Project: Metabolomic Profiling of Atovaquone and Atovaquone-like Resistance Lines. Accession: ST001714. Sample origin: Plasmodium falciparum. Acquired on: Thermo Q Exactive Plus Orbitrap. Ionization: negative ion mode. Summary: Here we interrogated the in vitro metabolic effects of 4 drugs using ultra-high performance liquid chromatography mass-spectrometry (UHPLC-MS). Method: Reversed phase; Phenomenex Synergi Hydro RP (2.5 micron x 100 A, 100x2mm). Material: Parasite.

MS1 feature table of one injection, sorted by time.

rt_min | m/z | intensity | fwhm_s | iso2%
17.30 | 389.230 | 7.5e4 | 11 | -
17.30 | 511.375 | 7.3e4 | 9 | -
17.30 | 453.202 | 6.6e4 | 7 | -
17.30 | 457.292 | 6.5e4 | 8 | -
17.30 | 486.319 | 5.6e4 | 11 | -
17.31 | 509.323 | 1.3e5 | 11 | -
17.31 | 461.264 | 1.2e5 | 10 | -
17.31 | 511.339 | 1.2e5 | 9 | -
17.31 | 289.162 | 1.2e5 | 9 | -
17.31 | 495.308 | 1.1e5 | 7 | -
17.31 | 522.391 | 1.0e5 | 9 | -
17.31 | 584.465 | 8.3e4 | 18 | -
17.31 | 462.297 | 8.2e4 | 7 | -
17.31 | 467.276 | 7.8e4 | 9 | -
17.32 | 973.548 | 1.7e5 | 7 | -
17.32 | 551.265 | 1.4e5 | 7 | -
17.32 | 624.533 | 1.3e5 | 7 | -
17.32 | 967.530 | 1.3e5 | 6 | 21
17.32 | 278.116 | 1.0e5 | 10 | 33
17.32 | 334.165 | 8.4e4 | 9 | -
17.32 | 702.419 | 6.2e4 | 4 | -
17.32 | 346.104 | 4.9e4 | 10 | -
17.33 | 311.123 | 2.2e5 | 8 | -
17.33 | 467.313 | 1.4e5 | 12 | -
17.33 | 452.314 | 1.3e5 | 7 | -
17.33 | 372.240 | 1.2e5 | 14 | -
17.33 | 429.298 | 5.8e4 | 9 | -
17.33 | 506.360 | 5.1e4 | 7 | -
17.33 | 491.253 | 5.0e4 | 6 | -
17.33 | 413.265 | 2.4e5 | 9 | -
17.33 | 284.104 | 1.9e5 | 9 | -
17.33 | 287.166 | 1.7e5 | 9 | -
17.33 | 262.121 | 1.7e5 | 10 | -
17.33 | 483.307 | 1.6e5 | 10 | -
17.33 | 292.154 | 1.5e5 | 9 | -
17.33 | 470.324 | 1.2e5 | 16 | -
17.33 | 324.122 | 9.8e4 | 10 | -
17.33 | 400.234 | 9.6e4 | 14 | -
17.33 | 413.273 | 9.2e4 | 8 | -
17.33 | 366.140 | 8.5e4 | 11 | -
17.33 | 264.118 | 6.6e4 | 10 | -
17.33 | 512.370 | 5.9e4 | 13 | -
17.33 | 286.101 | 5.8e4 | 8 | -
17.33 | 512.334 | 5.8e4 | 8 | -
17.33 | 479.313 | 5.4e4 | 10 | -
17.33 | 275.175 | 5.3e4 | 7 | -
17.33 | 498.355 | 5.0e4 | 12 | -
17.33 | 537.391 | 4.8e4 | 7 | -
17.34 | 464.263 | 1.8e5 | 6 | -
17.34 | 974.551 | 9.6e4 | 6 | -
17.34 | 318.192 | 7.3e4 | 7 | -
17.34 | 401.266 | 7.0e4 | 13 | -
17.35 | 451.282 | 5.8e4 | 10 | -
17.36 | 480.308 | 2.3e5 | 5 | -
17.36 | 494.324 | 1.9e5 | 6 | -
17.36 | 450.298 | 1.4e5 | 7 | -
17.36 | 442.282 | 1.3e5 | 7 | -
17.36 | 502.290 | 1.1e5 | 5 | -
17.36 | 482.324 | 1.0e5 | 12 | -
17.36 | 436.220 | 9.0e4 | 13 | -
17.36 | 510.391 | 8.9e4 | 8 | -
17.36 | 346.094 | 8.3e4 | 11 | -
17.36 | 543.401 | 7.8e4 | 9 | -
17.36 | 483.344 | 7.7e4 | 12 | -
17.37 | 457.328 | 3.3e5 | 12 | -
17.37 | 522.355 | 2.1e5 | 9 | -
17.37 | 256.155 | 2.1e5 | 20 | -
17.37 | 557.282 | 1.7e5 | 12 | -
17.37 | 336.179 | 1.6e5 | 14 | -
17.37 | 540.365 | 1.5e5 | 12 | -
17.37 | 332.176 | 1.2e5 | 16 | -
17.37 | 327.193 | 6.3e4 | 19 | -
17.37 | 352.174 | 6.1e4 | 14 | -
17.37 | 510.355 | 5.3e4 | 13 | -
17.38 | 434.303 | 1.8e5 | 13 | -
17.38 | 477.295 | 5.2e4 | 6 | -
17.39 | 437.303 | 2.4e5 | 7 | -
17.40 | 510.428 | 1.0e5 | 9 | -
17.41 | 382.258 | 1.1e5 | 9 | -
17.41 | 356.281 | 8.8e4 | 19 | -
17.41 | 529.422 | 6.3e4 | 8 | -
17.41 | 435.306 | 4.9e4 | 11 | -
17.43 | 296.260 | 1.0e5 | 8 | -
17.43 | 300.219 | 9.6e4 | 16 | -
17.43 | 304.213 | 6.5e4 | 14 | -
17.46 | 339.302 | 1.9e5 | 17 | -
17.46 | 400.326 | 1.7e5 | 18 | -
17.46 | 465.297 | 1.6e5 | 10 | -
17.46 | 296.187 | 8.0e4 | 3 | -
17.46 | 262.181 | 7.4e4 | 11 | -
17.46 | 259.119 | 7.0e4 | 8 | -
17.46 | 468.308 | 5.1e4 | 16 | -
17.46 | 326.270 | 4.8e4 | 9 | -
17.47 | 294.982 | 4.8e4 | 6 | -
17.48 | 442.206 | 1.5e5 | 7 | -
17.49 | 275.075 | 1.7e5 | 7 | -
17.49 | 497.324 | 1.5e5 | 13 | -
17.49 | 281.224 | 1.3e5 | 17 | -
17.49 | 375.279 | 8.7e4 | 16 | -
17.49 | 316.169 | 5.6e4 | 11 | -
